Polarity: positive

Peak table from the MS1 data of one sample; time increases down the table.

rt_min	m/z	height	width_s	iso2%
2.64	475.990	6.3e3	2	-
2.64	634.321	4.5e3	2	-
2.64	500.599	4.4e3	2	-
2.64	753.318	3.7e3	2	-
2.64	514.868	3.2e3	2	-
2.64	500.941	3.1e3	2	-
2.64	736.388	1.2e4	2	-
2.64	758.369	9.0e3	2	-
2.64	755.367	7.7e3	2	-
2.64	496.591	7.6e3	2	-
2.64	744.374	7.0e3	2	-
2.64	747.381	6.8e3	2	-
2.64	496.919	5.8e3	2	-
2.64	363.958	5.2e3	2	-
2.64	358.949	4.1e3	2	-
2.64	797.853	3.6e3	2	-
2.64	626.829	3.6e3	2	-
2.64	417.891	3.5e3	2	-
2.64	372.697	3.4e3	2	-
2.64	512.768	3.2e3	3	-
2.65	564.976	5.4e3	2	-
2.65	762.048	4.2e3	2	-
2.65	538.945	5.0e3	2	-
2.65	424.232	4.2e3	2	-
2.65	432.222	3.3e3	3	-
2.66	371.224	1.4e4	3	-
2.67	371.228	1.4e4	2	-
2.67	362.241	4.4e3	3	-
2.67	236.073	4.1e3	6	-
2.67	409.183	3.9e3	2	-
2.67	218.974	4.6e3	8	-
2.67	496.783	3.2e3	2	-
2.68	471.203	8.0e3	2	-
2.68	353.651	3.6e3	2	-
2.68	573.265	3.2e3	1	-
2.68	493.995	3.1e3	1	-
2.69	556.265	2.2e4	2	-
2.69	537.614	1.2e4	3	-
2.69	377.143	1.1e4	2	-
2.69	672.349	9.3e3	3	-
2.69	568.912	6.2e3	2	-
2.69	426.939	5.9e3	2	-
2.69	578.313	5.1e3	2	-
2.69	336.194	4.2e3	2	-
2.69	399.126	4.1e3	2	-
2.69	629.333	3.4e3	2	-
2.69	814.917	2.1e4	2	-
2.69	446.236	1.8e4	2	-
2.69	480.500	1.2e4	3	-
2.69	215.125	1.1e4	4	-
2.69	409.722	7.7e3	2	-
2.69	418.206	6.5e3	2	-
2.69	373.179	6.2e3	2	-
2.69	272.183	5.2e3	2	-
2.69	413.457	4.8e3	2	-
2.69	413.708	4.7e3	2	-
2.69	550.942	4.6e3	2	-
2.69	489.741	4.4e3	2	-
2.69	833.894	4.3e3	2	-
2.69	413.956	4.1e3	2	-
2.69	531.607	3.3e3	2	-
2.70	639.997	1.2e4	2	-
2.70	575.302	1.1e4	2	-
2.70	575.964	5.0e3	2	-
2.70	628.839	4.4e3	2	-
2.70	489.990	4.4e3	2	-
2.70	427.187	4.3e3	3	-
2.70	236.070	4.0e3	5	-
2.70	374.185	3.3e3	2	-
2.70	147.091	1.4e4	4	-
2.70	480.250	1.3e4	3	-
2.70	615.340	7.0e3	2	-
2.70	777.637	5.9e3	2	-
2.70	373.841	5.5e3	2	-
2.70	327.151	4.5e3	2	-
2.70	766.363	3.3e3	2	-
2.70	319.162	3.2e3	2	-
2.70	504.922	3.1e3	2	-
2.71	758.970	1.2e4	2	-
2.71	759.170	9.8e3	3	-
2.71	758.772	9.4e3	2	-
2.71	777.881	8.7e3	2	-
2.71	759.372	7.1e3	3	-
2.71	948.208	4.9e3	2	-
2.71	330.201	4.8e3	2	-
2.71	758.572	4.2e3	3	-
2.71	437.867	3.5e3	2	-
2.71	207.124	3.5e3	2	-
2.72	465.921	7.8e3	2	-
2.72	681.672	1.9e4	2	-
2.72	573.308	5.5e3	2	-
2.72	698.373	4.8e3	2	-
2.72	416.999	3.9e3	2	-
2.73	512.259	1.0e4	2	-
2.73	521.000	7.3e3	2	-
2.73	694.655	3.9e3	2	-
2.73	478.572	3.8e3	2	-
2.73	428.185	7.0e3	2	-
2.73	407.858	3.5e3	2	-
2.74	591.808	1.0e4	2	-
2.74	948.706	6.8e3	4	-
2.74	231.904	5.6e3	3	-
2.74	948.464	5.4e3	4	-
2.74	490.780	3.5e3	2	-
2.74	447.566	2.2e4	2	-
2.74	670.842	5.7e3	2	-
2.74	949.216	3.3e3	2	-
2.75	460.213	4.2e3	2	-
2.75	415.251	9.2e3	2	-
2.75	548.291	7.0e3	2	-
2.75	300.198	5.0e3	2	-
2.75	126.991	4.7e3	20	-
2.75	592.642	3.7e3	2	-
2.76	365.863	8.8e3	2	-
2.76	177.951	6.4e3	19	-
2.76	264.141	3.8e3	2	-
2.76	360.238	3.6e3	2	-
2.76	596.649	8.7e3	3	-
2.76	599.387	7.8e3	2	-
2.76	418.555	6.0e3	2	-
2.76	526.272	4.7e3	2	-
2.77	525.867	9.9e3	2	-
2.77	526.065	8.9e3	2	-
2.77	343.130	8.6e3	2	-
2.77	525.662	6.5e3	3	-
2.77	657.078	5.7e3	2	-
2.77	656.836	4.6e3	3	-
2.78	397.432	2.0e4	2	-
2.78	680.358	2.0e4	2	-
2.78	593.327	1.3e4	2	-
2.78	446.260	8.3e3	2	-
2.78	408.214	8.0e3	3	-
2.78	272.936	7.3e3	3	-
2.78	356.685	5.8e3	2	-
2.78	397.933	4.4e3	2	-
2.78	359.657	4.0e3	2	-
2.78	389.732	3.8e3	2	-
2.78	388.225	3.8e3	2	-
2.78	389.983	3.5e3	2	-
2.78	255.010	3.3e3	12	-
2.78	418.208	3.1e3	2	-
2.78	544.628	1.7e4	2	-
2.78	106.086	6.5e3	2	-
2.78	443.627	5.0e3	3	-
2.78	147.036	4.1e3	6	-
2.78	443.427	3.9e3	2	-
2.79	442.925	4.3e3	2	-
2.79	557.286	3.3e3	3	-
2.79	706.396	7.8e3	2	-
2.79	443.265	3.5e3	3	-
2.79	443.824	3.5e3	3	-
2.79	420.763	3.3e3	3	-
2.80	597.311	5.1e3	4	-
2.80	245.135	5.0e3	1	-
2.80	501.281	3.9e3	2	-
2.80	345.183	6.2e3	2	-
2.80	257.979	5.4e3	4	-
2.80	215.092	5.1e3	6	-
2.80	447.750	3.8e3	2	-
2.80	282.907	3.1e3	3	-
2.80	575.313	3.1e3	2	-
2.81	330.044	6.3e3	2	-
2.81	292.085	5.2e3	2	-
2.81	422.736	5.1e3	1	-
2.81	218.974	4.0e3	6	-
2.81	530.755	3.7e3	2	-
2.81	255.945	1.3e4	29	-
2.81	118.122	6.4e3	19	-
2.81	218.977	4.3e3	9	-
2.82	771.422	6.7e3	2	-
2.82	772.419	6.1e3	2	-
2.82	405.687	4.7e3	3	-
2.82	405.189	4.4e3	2	-
2.82	577.339	3.7e3	2	-
2.82	270.797	3.4e3	2	-
2.83	236.070	4.0e3	17	-
2.83	550.070	5.5e3	3	-
2.83	440.054	4.1e3	2	-
2.83	446.730	3.8e3	2	-
2.83	439.850	3.3e3	2	-
2.84	498.946	2.1e4	2	-
2.84	481.261	2.0e4	2	11
2.84	747.910	8.9e3	2	-
2.84	549.818	6.7e3	3	-
2.84	511.593	6.2e3	2	-
2.84	550.062	6.0e3	3	-
2.84	629.641	4.8e3	2	-
2.84	459.278	4.3e3	2	-
2.84	670.318	3.1e3	1	-
2.84	440.255	3.1e3	3	-
2.84	536.783	4.3e3	2	-
2.84	482.987	4.2e3	3	-
2.84	682.359	3.9e3	3	-
2.84	383.945	3.4e3	2	-
2.85	597.991	1.4e4	2	-
2.85	308.481	1.1e4	3	-
2.85	299.494	9.0e3	3	-
2.85	563.147	7.0e3	3	-
2.85	471.944	5.1e3	2	-
2.85	459.995	5.0e3	3	-
